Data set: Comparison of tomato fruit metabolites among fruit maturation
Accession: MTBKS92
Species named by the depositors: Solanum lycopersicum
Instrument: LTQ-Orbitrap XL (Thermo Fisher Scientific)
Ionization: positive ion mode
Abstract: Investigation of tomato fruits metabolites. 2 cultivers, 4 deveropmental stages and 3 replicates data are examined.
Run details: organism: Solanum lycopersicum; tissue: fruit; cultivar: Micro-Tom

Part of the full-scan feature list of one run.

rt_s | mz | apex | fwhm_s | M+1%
4066 | 565.429 | 1.3e5 | 19 | 69
4066 | 429.279 | 5.7e4 | 37 | -
4066 | 387.275 | 5.2e4 | 25 | 48
4066 | 736.597 | 4.9e4 | 15 | 91
4066 | 376.342 | 4.3e4 | 27 | 26
4066 | 653.590 | 4.3e4 | 29 | -
4066 | 427.290 | 3.9e4 | 37 | -
4066 | 742.636 | 3.8e4 | 21 | 53
4068 | 359.316 | 3.1e5 | 27 | 24
4068 | 267.268 | 4.7e4 | 33 | 22
4069 | 458.232 | 5.1e4 | 35 | 36
4069 | 220.150 | 4.2e4 | 37 | -
4071 | 188.000 | 6.7e4 | 35 | -
4071 | 384.347 | 5.6e4 | 35 | 27
4071 | 199.135 | 4.5e4 | 37 | -
4073 | 338.342 | 4.7e4 | 41 | 25
4077 | 546.278 | 9.5e4 | 1369 | -
4081 | 546.613 | 4.3e4 | 428 | -
4083 | 310.310 | 5.5e4 | 24 | 24
4135 | 235.176 | 5.3e4 | 54 | -
4149 | 235.184 | 5.8e4 | 54 | 15
4165 | 540.947 | 1.8e5 | 1620 | -
4165 | 541.281 | 8.4e4 | 1143 | -
4173 | 551.853 | 3.9e4 | 929 | -
4211 | 540.612 | 2.3e5 | 1576 | -
4211 | 551.351 | 5.6e4 | 1479 | -
4245 | 235.175 | 4.1e4 | 30 | -
4266 | 235.184 | 5.5e4 | 36 | -
4266 | 235.177 | 5.5e4 | 18 | -
4268 | 442.389 | 6.5e4 | 36 | 27
4292 | 124.015 | 4.0e4 | 728 | -
4302 | 235.184 | 6.3e4 | 12 | -
4358 | 535.271 | 7.1e4 | 1145 | -
4372 | 235.185 | 3.8e4 | 64 | -
4421 | 235.184 | 6.9e4 | 8 | -
4421 | 235.177 | 5.2e4 | 20 | -
4465 | 235.184 | 4.9e4 | 19 | -
4496 | 111.020 | 4.0e4 | 1129 | -
4511 | 149.023 | 8.8e4 | 30 | 8
4513 | 391.284 | 3.1e5 | 26 | 26
4559 | 235.185 | 4.1e4 | 59 | -
4588 | 470.420 | 1.2e5 | 26 | 34
4659 | 235.176 | 4.2e4 | 14 | -
4679 | 144.982 | 1.7e5 | 292 | -
4695 | 235.184 | 4.0e4 | 128 | -
4707 | 282.021 | 1.1e5 | 861 | -
4725 | 144.982 | 1.7e5 | 71 | -
4725 | 399.347 | 6.1e4 | 86 | -
4768 | 144.982 | 1.7e5 | 16 | -
4811 | 144.982 | 1.9e5 | 61 | -
4856 | 591.387 | 5.0e4 | 638 | -
4856 | 561.376 | 5.0e4 | 639 | -
4870 | 144.982 | 1.9e5 | 12 | -
4870 | 517.350 | 4.8e4 | 597 | 33
4872 | 503.334 | 5.3e4 | 617 | 33
4891 | 144.982 | 1.9e5 | 37 | -
4893 | 459.308 | 4.2e4 | 675 | -
4905 | 547.360 | 5.0e4 | 636 | 34
4928 | 144.982 | 1.9e5 | 20 | -
4928 | 473.324 | 3.8e4 | 679 | -
4946 | 144.982 | 1.9e5 | 21 | -
4975 | 427.378 | 6.2e4 | 25 | 28
4985 | 144.982 | 2.4e5 | 12 | -
5004 | 144.982 | 2.7e5 | 14 | -
5012 | 605.402 | 4.1e4 | 643 | -
5026 | 144.982 | 2.9e5 | 20 | -
5034 | 429.298 | 3.8e4 | 645 | -
5038 | 144.982 | 2.9e5 | 18 | -
5046 | 284.018 | 1.0e5 | 847 | -
5048 | 144.982 | 3.0e5 | 32 | -
5091 | 144.982 | 2.9e5 | 20 | 5
5091 | 103.956 | 4.8e4 | 309 | -
5099 | 144.982 | 2.8e5 | 20 | -
5110 | 144.982 | 2.8e5 | 22 | -
5132 | 144.982 | 2.7e5 | 22 | -
5132 | 1140.655 | 8.5e4 | 1246 | 35
5154 | 144.982 | 1.9e5 | 6 | -
5154 | 850.251 | 4.3e4 | 14 | 63
5156 | 146.980 | 1.2e5 | 320 | -
5164 | 144.982 | 2.5e5 | 28 | -
5173 | 144.982 | 2.3e5 | 33 | -
5193 | 536.165 | 6.5e4 | 16 | 26
5224 | 235.176 | 4.2e4 | 37 | -
5226 | 144.982 | 2.1e5 | 35 | -
5262 | 592.551 | 4.8e4 | 33 | 33
5288 | 694.619 | 4.8e4 | 37 | 40
5315 | 235.184 | 4.2e4 | 41 | -
5317 | 650.593 | 6.5e4 | 33 | 42
5336 | 309.004 | 8.8e4 | 962 | -
5359 | 606.567 | 5.7e4 | 37 | 37
5363 | 610.184 | 3.0e5 | 16 | 36
5398 | 562.540 | 4.5e4 | 41 | 32
5400 | 680.480 | 7.6e4 | 17 | 49
5400 | 663.454 | 6.6e4 | 17 | 42
5435 | 235.176 | 5.4e4 | 13 | -
5454 | 144.982 | 2.0e5 | 157 | -
5470 | 235.177 | 5.4e4 | 19 | -
5470 | 235.185 | 3.8e4 | 16 | -
5535 | 235.176 | 5.1e4 | 12 | -
5553 | 684.203 | 1.1e5 | 20 | 52
